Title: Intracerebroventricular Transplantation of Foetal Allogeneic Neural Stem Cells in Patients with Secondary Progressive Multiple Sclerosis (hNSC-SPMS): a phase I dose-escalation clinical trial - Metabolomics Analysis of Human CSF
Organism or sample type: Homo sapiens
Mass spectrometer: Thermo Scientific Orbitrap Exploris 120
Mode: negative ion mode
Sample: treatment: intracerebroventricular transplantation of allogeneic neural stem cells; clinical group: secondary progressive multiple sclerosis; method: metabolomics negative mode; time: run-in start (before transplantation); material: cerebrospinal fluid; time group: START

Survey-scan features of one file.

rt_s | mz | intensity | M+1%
164 | 672.149 | 1.5e5 | -
164 | 571.112 | 9.9e4 | -
164 | 811.142 | 7.3e4 | -
164 | 463.328 | 6.2e5 | 21
164 | 309.205 | 4.6e5 | 23
164 | 93.020 | 1.9e5 | -
164 | 353.228 | 1.1e5 | -
164 | 896.184 | 1.2e6 | 86
164 | 557.497 | 1.1e6 | 39
164 | 65.015 | 5.4e5 | -
164 | 635.475 | 4.9e5 | 38
164 | 951.124 | 3.0e5 | 83
164 | 439.283 | 3.0e5 | -
164 | 323.190 | 2.7e5 | -
164 | 609.154 | 2.4e5 | 47
164 | 685.115 | 2.1e5 | 57
164 | 449.312 | 1.1e5 | -
164 | 779.572 | 9.3e4 | -
164 | 317.107 | 8.9e4 | -
164 | 158.871 | 7.7e4 | -
164 | 133.992 | 6.8e4 | -
164 | 818.178 | 6.3e4 | -
165 | 833.189 | 1.3e6 | -
165 | 835.188 | 8.2e5 | -
165 | 314.082 | 5.6e5 | -
165 | 701.594 | 4.4e5 | 46
165 | 645.130 | 4.4e5 | 47
165 | 785.053 | 3.5e5 | 79
165 | 891.231 | 2.1e5 | -
165 | 749.077 | 1.2e5 | -
165 | 93.001 | 9.4e4 | -
165 | 669.175 | 8.3e4 | -
165 | 391.289 | 8.1e4 | -
165 | 168.989 | 7.9e4 | -
165 | 673.150 | 7.6e4 | 67
165 | 247.044 | 7.1e4 | -
165 | 418.325 | 6.1e4 | -
165 | 241.039 | 1.9e5 | -
165 | 146.035 | 8.7e4 | -
165 | 168.037 | 7.9e4 | -
165 | 372.065 | 9.8e5 | -
165 | 301.023 | 3.8e5 | -
165 | 316.074 | 3.1e5 | -
165 | 725.087 | 2.5e5 | 66
165 | 243.053 | 2.5e5 | -
165 | 317.072 | 1.8e5 | -
165 | 797.126 | 1.6e5 | -
165 | 799.124 | 1.3e5 | -
165 | 657.102 | 9.7e4 | -
165 | 729.087 | 9.5e4 | -
165 | 901.181 | 7.8e4 | -
165 | 739.102 | 7.4e4 | -
165 | 243.060 | 6.9e4 | -
165 | 298.046 | 7.1e5 | 12
165 | 373.063 | 6.8e5 | 23
165 | 299.044 | 5.4e5 | -
165 | 599.060 | 3.0e5 | 36
165 | 881.083 | 2.8e5 | -
165 | 150.009 | 1.8e5 | -
165 | 611.152 | 7.8e4 | -
165 | 173.025 | 6.3e4 | -
166 | 660.077 | 3.3e5 | 47
166 | 882.084 | 2.8e5 | 84
166 | 637.052 | 2.4e5 | -
166 | 613.076 | 1.5e5 | 61
166 | 655.068 | 1.3e5 | -
166 | 603.086 | 1.1e5 | -
166 | 741.100 | 8.9e4 | -
166 | 921.057 | 6.2e4 | -
166 | 567.088 | 1.3e6 | 36
166 | 561.053 | 7.2e5 | -
166 | 877.216 | 5.5e5 | 77
166 | 892.232 | 1.7e5 | 85
166 | 167.020 | 1.7e5 | -
166 | 138.860 | 1.1e5 | -
166 | 222.125 | 9.5e4 | -
166 | 227.022 | 8.1e4 | -
166 | 595.102 | 8.8e5 | 51
166 | 74.991 | 1.6e5 | -
166 | 302.985 | 9.6e5 | -
166 | 134.895 | 9.1e5 | -
166 | 451.057 | 6.1e5 | -
166 | 655.050 | 4.4e5 | -
166 | 435.046 | 4.2e5 | -
166 | 872.186 | 3.9e5 | -
166 | 529.067 | 3.7e5 | -
166 | 656.051 | 3.1e5 | -
166 | 303.985 | 1.2e5 | -
167 | 897.207 | 2.7e5 | -
167 | 126.965 | 8.3e5 | -
167 | 709.056 | 2.9e5 | -
167 | 132.868 | 1.3e6 | -
167 | 543.119 | 1.1e6 | 44
167 | 528.104 | 1.0e6 | -
167 | 449.044 | 8.1e5 | -
167 | 506.118 | 7.3e5 | -
167 | 551.148 | 6.4e5 | -
167 | 579.053 | 6.0e5 | -
167 | 582.118 | 5.5e5 | -
167 | 511.115 | 4.4e5 | -
